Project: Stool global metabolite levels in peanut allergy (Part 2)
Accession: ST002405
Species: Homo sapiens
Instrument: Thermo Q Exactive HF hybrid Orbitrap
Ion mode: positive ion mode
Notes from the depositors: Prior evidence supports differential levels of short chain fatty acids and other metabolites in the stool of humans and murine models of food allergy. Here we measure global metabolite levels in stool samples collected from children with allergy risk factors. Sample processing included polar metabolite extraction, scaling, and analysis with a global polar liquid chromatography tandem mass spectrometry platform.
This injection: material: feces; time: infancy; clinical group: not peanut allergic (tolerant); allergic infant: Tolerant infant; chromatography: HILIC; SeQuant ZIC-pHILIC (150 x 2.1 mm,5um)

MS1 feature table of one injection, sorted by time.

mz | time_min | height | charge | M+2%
301.1714 | 7.12 | 1.2e5 | - | -
312.1521 | 7.12 | 1.1e5 | - | -
166.0510 | 7.14 | 3.5e5 | - | -
146.9806 | 7.14 | 2.2e5 | - | -
186.0876 | 7.14 | 1.5e5 | - | -
91.0549 | 7.14 | 1.2e5 | - | -
341.1565 | 7.14 | 1.2e5 | - | -
295.0657 | 7.14 | 1.2e5 | - | -
154.0865 | 7.14 | 1.1e5 | - | -
327.0076 | 7.14 | 1.0e5 | - | -
180.0654 | 7.14 | 9.9e4 | - | -
232.1186 | 7.17 | 6.0e5 | - | -
253.1186 | 7.17 | 5.5e5 | - | -
251.1309 | 7.17 | 4.4e5 | 1 | -
200.0921 | 7.17 | 3.8e5 | - | -
276.1453 | 7.17 | 3.6e5 | - | -
203.1030 | 7.17 | 3.5e5 | - | -
154.0725 | 7.17 | 2.6e5 | - | -
144.0812 | 7.17 | 2.6e5 | - | -
227.1012 | 7.17 | 2.1e5 | - | -
179.0820 | 7.17 | 2.1e5 | - | -
394.1858 | 7.17 | 1.8e5 | - | -
268.1256 | 7.17 | 1.5e5 | - | -
234.0764 | 7.17 | 1.4e5 | - | -
98.0605 | 7.17 | 1.3e5 | - | -
200.0544 | 7.17 | 1.2e5 | - | -
506.1898 | 7.17 | 1.2e5 | - | -
160.0607 | 7.17 | 1.1e5 | - | -
109.0289 | 7.17 | 1.0e5 | - | -
254.1316 | 7.17 | 1.0e5 | - | -
88.0762 | 7.17 | 1.0e5 | - | -
171.1129 | 7.19 | 5.2e5 | 1 | -
188.0919 | 7.19 | 3.5e5 | - | -
204.1233 | 7.19 | 3.2e5 | - | -
359.2669 | 7.19 | 3.2e5 | 1 | -
180.1364 | 7.19 | 3.1e5 | - | -
171.1495 | 7.19 | 2.4e5 | - | -
233.1506 | 7.19 | 1.9e5 | - | -
247.1471 | 7.19 | 1.6e5 | - | -
363.0913 | 7.19 | 1.5e5 | - | -
130.0866 | 7.19 | 1.5e5 | - | -
202.1076 | 7.19 | 1.5e5 | - | -
303.1536 | 7.19 | 1.5e5 | - | -
164.0922 | 7.19 | 1.3e5 | - | -
354.2828 | 7.19 | 1.3e5 | - | -
333.1754 | 7.19 | 1.2e5 | - | -
237.0870 | 7.19 | 1.2e5 | - | -
306.1671 | 7.19 | 1.1e5 | - | -
430.3007 | 7.19 | 1.1e5 | - | -
359.1355 | 7.19 | 9.8e4 | - | -
227.1393 | 7.21 | 4.9e5 | - | -
262.1658 | 7.21 | 4.7e5 | 1 | -
138.0432 | 7.21 | 3.2e5 | - | -
230.1144 | 7.21 | 3.1e5 | - | -
233.1487 | 7.21 | 2.1e5 | - | -
216.0869 | 7.21 | 2.0e5 | - | -
101.0603 | 7.21 | 2.0e5 | - | -
199.0964 | 7.21 | 1.8e5 | - | -
210.1150 | 7.21 | 1.6e5 | - | -
186.0764 | 7.21 | 1.5e5 | - | -
211.0713 | 7.21 | 1.1e5 | - | -
244.6636 | 7.21 | 1.1e5 | - | -
226.1083 | 7.21 | 9.7e4 | - | -
169.0845 | 7.24 | 2.3e5 | - | -
268.1279 | 7.24 | 1.5e5 | - | -
183.0768 | 7.24 | 1.1e5 | - | -
267.1214 | 7.24 | 1.1e5 | - | -
323.0969 | 7.24 | 1.0e5 | - | -
253.1191 | 7.26 | 4.9e5 | 1 | -
262.1638 | 7.26 | 4.3e5 | 1 | -
230.1132 | 7.26 | 3.1e5 | - | -
137.0166 | 7.26 | 2.2e5 | - | -
154.0501 | 7.26 | 2.1e5 | - | -
148.0608 | 7.26 | 2.1e5 | - | -
164.0923 | 7.26 | 1.8e5 | - | -
210.1135 | 7.26 | 1.3e5 | - | -
132.0661 | 7.26 | 1.3e5 | - | -
227.1274 | 7.26 | 1.1e5 | - | -
209.1179 | 7.26 | 9.8e4 | - | -
87.0447 | 7.26 | 9.8e4 | - | -
112.0510 | 7.28 | 6.0e5 | - | -
172.0970 | 7.28 | 4.5e5 | - | -
186.1129 | 7.28 | 3.8e5 | - | -
190.1077 | 7.28 | 3.8e5 | - | -
228.0984 | 7.28 | 3.2e5 | - | -
255.1325 | 7.28 | 1.9e5 | - | -
74.0972 | 7.28 | 1.6e5 | - | -
208.1175 | 7.28 | 1.4e5 | - | -
184.0969 | 7.28 | 1.2e5 | - | -
90.0920 | 7.28 | 1.1e5 | - | -
259.1301 | 7.28 | 1.1e5 | - | -
203.1179 | 7.28 | 1.0e5 | - | -
234.0782 | 7.28 | 9.6e4 | - | -
213.0986 | 7.30 | 2.4e5 | - | -
204.1237 | 7.30 | 2.1e5 | - | -
218.1031 | 7.30 | 2.0e5 | - | -
255.1350 | 7.30 | 1.7e5 | - | -
130.0867 | 7.30 | 1.5e5 | - | -
208.1188 | 7.30 | 1.2e5 | - | -
202.1081 | 7.30 | 1.1e5 | - | -
204.0876 | 7.30 | 1.1e5 | - | -
147.0655 | 7.30 | 9.8e4 | - | -
155.0455 | 7.32 | 1.9e5 | - | -
219.0981 | 7.32 | 1.1e5 | - | -
136.0622 | 7.35 | 4.9e5 | - | -
220.1180 | 7.35 | 4.8e5 | - | -
124.0397 | 7.35 | 3.3e5 | - | -
139.0181 | 7.35 | 2.9e5 | - | -
146.0815 | 7.35 | 2.4e5 | - | -
164.0673 | 7.35 | 2.0e5 | - | -
180.1366 | 7.35 | 2.0e5 | - | -
200.0924 | 7.35 | 1.7e5 | - | -
86.0606 | 7.35 | 1.4e5 | - | -
129.1053 | 7.35 | 1.0e5 | - | -
132.0745 | 7.37 | 2.6e5 | - | -
154.0503 | 7.37 | 2.2e5 | - | -
232.1188 | 7.37 | 1.6e5 | - | -
196.0973 | 7.37 | 1.0e5 | - | -
114.0918 | 7.39 | 6.3e5 | - | -
146.9806 | 7.39 | 2.2e5 | - | -
228.0988 | 7.39 | 2.2e5 | - | -
238.1558 | 7.39 | 1.1e5 | - | -
183.0772 | 7.39 | 1.1e5 | - | -
182.0677 | 7.41 | 4.8e5 | - | -
111.0446 | 7.41 | 3.0e5 | - | -
199.0716 | 7.41 | 2.8e5 | - | -
268.1388 | 7.41 | 2.5e5 | - | -
99.0448 | 7.41 | 2.2e5 | - | -
266.1245 | 7.41 | 2.1e5 | - | -
268.1416 | 7.41 | 2.0e5 | - | -
214.0917 | 7.41 | 1.4e5 | - | -
259.1275 | 7.41 | 1.3e5 | - | -
199.0967 | 7.41 | 1.3e5 | - | -
192.0874 | 7.41 | 1.2e5 | - | -
238.1542 | 7.43 | 1.3e5 | - | -
256.1375 | 7.43 | 1.1e5 | - | -
363.0877 | 7.45 | 1.5e5 | - | -
238.1294 | 7.45 | 1.1e5 | - | -
407.1612 | 7.45 | 1.0e5 | - | -
175.0608 | 7.45 | 1.0e5 | - | -
230.1589 | 7.47 | 6.1e5 | - | -
206.1024 | 7.47 | 5.2e5 | - | -
132.1309 | 7.47 | 4.3e5 | - | -
256.1302 | 7.47 | 1.7e5 | - | -
266.1221 | 7.47 | 1.6e5 | - | -
186.1130 | 7.47 | 1.5e5 | - | -
89.1079 | 7.47 | 1.2e5 | - | -
72.0815 | 7.47 | 1.2e5 | - | -
97.0291 | 7.47 | 1.2e5 | - | -
124.0395 | 7.47 | 1.1e5 | - | -
189.1234 | 7.47 | 1.1e5 | - | -
175.0600 | 7.47 | 1.1e5 | - | -
217.0692 | 7.47 | 1.0e5 | - | -
248.1138 | 7.49 | 3.0e5 | 1 | -
175.1085 | 7.49 | 2.0e5 | - | -
135.1018 | 7.51 | 6.5e5 | - | -
119.0165 | 7.51 | 4.1e5 | - | -
132.0856 | 7.51 | 2.1e5 | - | -
472.2001 | 7.51 | 2.0e5 | - | -
100.0763 | 7.51 | 1.7e5 | - | -
188.1289 | 7.51 | 1.5e5 | - | -
236.1139 | 7.51 | 1.2e5 | - | -
198.0766 | 7.51 | 1.2e5 | - | -
256.1277 | 7.51 | 1.2e5 | - | -
194.0807 | 7.51 | 1.1e5 | - | -
199.0972 | 7.51 | 1.1e5 | - | -
130.0868 | 7.51 | 1.0e5 | - | -
206.1031 | 7.54 | 3.9e5 | - | -
248.1116 | 7.54 | 2.6e5 | 1 | -
218.1587 | 7.54 | 1.7e5 | - | -
472.2057 | 7.54 | 1.5e5 | - | -
212.1028 | 7.54 | 1.4e5 | - | -
194.0478 | 7.54 | 1.2e5 | - | -
261.0936 | 7.54 | 1.1e5 | - | -
123.0408 | 7.54 | 1.1e5 | - | -
221.0930 | 7.56 | 2.8e5 | - | -
86.1113 | 7.56 | 1.8e5 | - | -
300.1538 | 7.56 | 1.5e5 | - | -
99.0447 | 7.56 | 1.4e5 | - | -
381.1850 | 7.56 | 1.3e5 | - | -
259.2027 | 7.56 | 1.2e5 | - | -
132.1245 | 7.56 | 1.1e5 | - | -
223.0724 | 7.56 | 1.1e5 | - | -
179.0820 | 7.56 | 1.0e5 | - | -
226.1176 | 7.56 | 1.0e5 | - | -
268.1224 | 7.58 | 4.7e5 | - | -
427.1881 | 7.58 | 2.3e5 | - | -
131.7700 | 7.58 | 1.8e5 | - | -
132.4355 | 7.58 | 1.6e5 | - | -
303.1644 | 7.58 | 1.4e5 | - | -
288.1548 | 7.58 | 1.2e5 | - | -
270.1433 | 7.58 | 1.2e5 | - | -
312.1095 | 7.61 | 6.2e5 | 1 | -
138.1159 | 7.61 | 3.5e5 | - | -
360.2109 | 7.61 | 1.9e5 | - | -
239.1036 | 7.61 | 1.7e5 | - | -
254.1339 | 7.61 | 1.7e5 | - | -
270.1460 | 7.61 | 1.6e5 | - | -
303.1681 | 7.61 | 1.3e5 | - | -
259.2002 | 7.61 | 1.2e5 | - | -
310.1760 | 7.61 | 1.1e5 | - | -
197.0922 | 7.61 | 9.6e4 | - | -
268.1201 | 7.63 | 4.2e5 | - | -
298.1299 | 7.63 | 4.1e5 | - | -
118.0502 | 7.63 | 3.3e5 | - | -
221.0912 | 7.63 | 2.5e5 | - | -
360.2146 | 7.63 | 2.4e5 | - | -
86.0828 | 7.63 | 2.3e5 | - | -
376.2355 | 7.63 | 2.1e5 | - | -
324.1640 | 7.63 | 2.0e5 | - | -
300.1570 | 7.63 | 1.9e5 | - | -
162.1127 | 7.63 | 1.5e5 | - | -
370.2062 | 7.63 | 1.5e5 | - | -
226.1195 | 7.63 | 1.4e5 | - | -
168.0771 | 7.63 | 1.3e5 | - | -
293.1340 | 7.63 | 1.2e5 | - | -
423.2612 | 7.63 | 1.2e5 | - | -
256.1402 | 7.63 | 1.1e5 | - | -
263.1953 | 7.63 | 1.1e5 | - | -
199.0900 | 7.63 | 9.8e4 | - | -
200.1037 | 7.65 | 5.4e5 | - | -
132.1566 | 7.65 | 4.2e5 | - | -
376.2312 | 7.65 | 2.9e5 | - | -
298.1271 | 7.65 | 2.8e5 | - | -
207.0805 | 7.65 | 2.7e5 | - | -
132.4627 | 7.65 | 2.5e5 | - | -
212.1120 | 7.65 | 2.4e5 | - | -
316.1019 | 7.65 | 2.1e5 | - | -
173.0812 | 7.65 | 1.6e5 | - | -
261.0955 | 7.65 | 1.6e5 | - | -
319.1389 | 7.65 | 1.6e5 | - | -
194.0486 | 7.65 | 1.5e5 | - | -
171.1493 | 7.65 | 1.3e5 | - | -
208.1178 | 7.65 | 1.3e5 | - | -
90.0555 | 7.65 | 1.2e5 | - | -
343.1880 | 7.65 | 1.0e5 | - | -
202.2280 | 7.65 | 9.7e4 | - | -
190.1077 | 7.67 | 3.0e5 | - | -
141.0938 | 7.67 | 3.0e5 | - | -
227.1035 | 7.67 | 2.6e5 | - | -
425.2121 | 7.67 | 2.5e5 | - | -
283.1301 | 7.67 | 2.5e5 | - | -
272.0768 | 7.67 | 2.4e5 | - | -
279.1350 | 7.67 | 2.3e5 | - | -
86.1117 | 7.67 | 2.1e5 | - | -
218.1220 | 7.67 | 1.9e5 | - | -
232.1181 | 7.67 | 1.7e5 | - | -
358.1974 | 7.67 | 1.6e5 | - | -
210.0976 | 7.67 | 1.5e5 | - | -
223.0705 | 7.67 | 1.2e5 | - | -
128.0712 | 7.67 | 1.2e5 | - | -
132.0475 | 7.70 | 3.7e5 | - | -
118.0504 | 7.70 | 3.4e5 | - | -
276.1065 | 7.70 | 3.0e5 | - | -
293.0583 | 7.70 | 2.8e5 | - | -
276.1091 | 7.70 | 2.7e5 | - | -
425.2156 | 7.70 | 2.3e5 | - | -
254.1120 | 7.70 | 2.0e5 | - | -
316.0984 | 7.70 | 1.9e5 | - | -
133.1334 | 7.70 | 1.7e5 | - | -
213.0879 | 7.70 | 1.6e5 | - | -
680.2250 | 7.70 | 1.6e5 | - | -
132.1958 | 7.70 | 1.5e5 | - | -
261.1437 | 7.70 | 1.3e5 | - | -
132.0645 | 7.70 | 1.1e5 | - | -
132.1180 | 7.73 | 3.5e5 | - | -
142.0862 | 7.73 | 2.9e5 | - | -
293.0552 | 7.73 | 2.7e5 | - | -
258.1443 | 7.73 | 2.0e5 | - | -
107.8749 | 7.73 | 1.4e5 | - | -
121.7809 | 7.73 | 1.3e5 | - | -
339.1538 | 7.75 | 4.0e5 | - | -
104.0712 | 7.75 | 3.6e5 | - | -
254.1336 | 7.75 | 2.5e5 | - | -
220.1181 | 7.75 | 2.0e5 | - | -
141.4338 | 7.75 | 1.8e5 | - | -
107.8767 | 7.75 | 1.6e5 | - | -
159.0650 | 7.75 | 1.1e5 | - | -
227.1095 | 7.79 | 2.9e5 | - | -
132.0662 | 7.79 | 2.5e5 | - | -
310.1390 | 7.79 | 1.9e5 | - | -
272.1112 | 7.79 | 1.9e5 | - | -
77.9387 | 7.79 | 1.4e5 | - | -
96.2193 | 7.79 | 9.9e4 | - | -
140.6683 | 7.81 | 6.5e5 | 3 | -
146.0811 | 7.81 | 6.4e5 | - | -
141.4653 | 7.81 | 5.7e5 | - | -
189.0385 | 7.81 | 2.7e5 | - | -
148.0428 | 7.81 | 2.5e5 | - | -
142.0499 | 7.81 | 2.4e5 | - | -
171.0766 | 7.81 | 2.2e5 | - | -
281.1243 | 7.81 | 2.1e5 | - | -
124.0525 | 7.81 | 1.8e5 | - | -
198.1968 | 7.81 | 1.8e5 | - | -
163.0482 | 7.81 | 1.0e5 | - | -
96.0685 | 7.81 | 9.7e4 | - | -
141.0487 | 7.83 | 6.4e5 | - | -
269.0866 | 7.83 | 5.5e5 | - | -
323.1611 | 7.83 | 4.8e5 | - | -
298.1496 | 7.83 | 4.8e5 | - | -
171.1130 | 7.83 | 4.7e5 | - | -
114.0917 | 7.83 | 4.7e5 | - | -
299.1221 | 7.83 | 4.6e5 | - | -
140.6697 | 7.83 | 3.9e5 | - | -
162.0551 | 7.83 | 3.0e5 | - | -
140.0710 | 7.83 | 2.7e5 | - | -
140.6995 | 7.83 | 2.3e5 | - | -
163.1331 | 7.83 | 2.2e5 | - | -
240.0863 | 7.83 | 2.2e5 | - | -
218.1028 | 7.83 | 2.2e5 | - | -
283.1272 | 7.83 | 2.2e5 | - | -
218.1220 | 7.83 | 2.1e5 | - | -
213.1241 | 7.83 | 1.9e5 | - | -
299.1250 | 7.86 | 4.6e5 | - | -
141.0833 | 7.86 | 4.3e5 | - | -
141.4639 | 7.86 | 3.8e5 | - | -
269.0889 | 7.86 | 3.6e5 | - | -
173.0924 | 7.86 | 3.5e5 | - | -
298.1523 | 7.86 | 3.4e5 | - | -
314.1690 | 7.86 | 3.4e5 | - | -
123.0805 | 7.86 | 3.2e5 | - | -
203.1397 | 7.86 | 3.1e5 | - | -
84.0449 | 7.86 | 2.2e5 | - | -
178.1077 | 7.86 | 2.1e5 | - | -
217.1077 | 7.86 | 1.9e5 | - | -
272.1140 | 7.86 | 1.6e5 | - | -
77.9397 | 7.86 | 1.3e5 | - | -
84.0815 | 7.89 | 4.6e5 | - | -
167.0820 | 7.89 | 3.6e5 | - | -
323.1582 | 7.89 | 2.8e5 | - | -
429.1458 | 7.89 | 2.6e5 | - | -
114.0554 | 7.89 | 2.2e5 | - | -
185.0673 | 7.89 | 2.1e5 | - | -
123.0408 | 7.89 | 2.1e5 | - | -
342.1986 | 7.89 | 2.1e5 | - | -
322.1384 | 7.89 | 2.0e5 | - | -
227.1399 | 7.91 | 5.4e5 | - | -
204.0347 | 7.91 | 4.9e5 | - | -
144.9823 | 7.91 | 4.1e5 | - | -
221.1141 | 7.91 | 3.7e5 | - | -
437.1258 | 7.91 | 2.4e5 | - | -
205.0843 | 7.91 | 2.3e5 | - | -
195.0613 | 7.91 | 1.4e5 | - | -
221.1125 | 7.95 | 4.5e5 | - | -
190.1076 | 7.95 | 3.3e5 | - | -
203.1399 | 7.95 | 3.0e5 | - | -
131.7700 | 7.95 | 2.2e5 | - | -
130.0596 | 7.95 | 2.2e5 | - | -
84.0450 | 7.95 | 2.0e5 | - | -
173.0669 | 7.95 | 2.0e5 | - | -
132.4355 | 7.95 | 1.8e5 | - | -
159.0658 | 7.95 | 1.5e5 | - | -
196.0968 | 7.95 | 1.5e5 | - | -
173.1292 | 7.97 | 5.1e5 | - | -
170.0813 | 7.97 | 3.9e5 | - | -
204.0329 | 7.97 | 3.7e5 | - | -
206.0903 | 7.97 | 3.1e5 | - | -
227.0728 | 7.97 | 2.9e5 | - | -
173.0926 | 7.97 | 2.4e5 | - | -
212.1120 | 7.97 | 2.4e5 | - | -
188.1113 | 7.97 | 2.1e5 | - | -
182.0924 | 7.97 | 1.9e5 | - | -
153.0661 | 7.97 | 1.7e5 | - | -
214.0899 | 7.97 | 1.5e5 | - | -
227.1288 | 7.97 | 1.5e5 | - | -
216.0867 | 7.97 | 1.5e5 | - | -
111.0444 | 7.97 | 1.4e5 | - | -
211.0698 | 7.97 | 1.4e5 | - | -
396.1873 | 7.97 | 1.3e5 | - | -
263.1965 | 7.97 | 1.0e5 | - | -
131.7418 | 7.99 | 5.0e5 | 3 | -
132.4639 | 7.99 | 4.2e5 | - | -
230.1013 | 7.99 | 2.9e5 | - | -
320.1798 | 7.99 | 2.4e5 | - | -
300.3444 | 7.99 | 2.1e5 | - | -
130.1132 | 7.99 | 2.0e5 | - | -
324.1099 | 7.99 | 1.6e5 | - | -
323.1442 | 7.99 | 1.3e5 | - | -
77.9435 | 7.99 | 1.1e5 | - | -
138.1160 | 8.02 | 3.9e5 | - | -
231.1713 | 8.02 | 3.6e5 | 1 | -
432.1702 | 8.02 | 2.6e5 | - | -
546.2411 | 8.02 | 1.3e5 | - | -
281.1409 | 8.04 | 4.8e5 | - | -
262.1271 | 8.04 | 4.2e5 | - | -
72.0815 | 8.04 | 4.1e5 | - | -
132.0470 | 8.04 | 3.5e5 | - | -
326.1790 | 8.04 | 3.3e5 | - | -
212.1136 | 8.04 | 2.6e5 | - | -
172.0609 | 8.04 | 2.6e5 | - | -
230.1033 | 8.04 | 2.2e5 | - | -
249.1219 | 8.04 | 2.1e5 | - | -
332.1800 | 8.04 | 2.1e5 | - | -
320.1831 | 8.04 | 1.9e5 | - | -
159.0767 | 8.04 | 1.6e5 | - | -
126.0552 | 8.04 | 1.4e5 | - | -
194.0485 | 8.04 | 1.4e5 | - | -
217.0678 | 8.04 | 1.3e5 | - | -
522.2352 | 8.04 | 1.3e5 | - | -
173.0674 | 8.06 | 3.2e5 | - | -
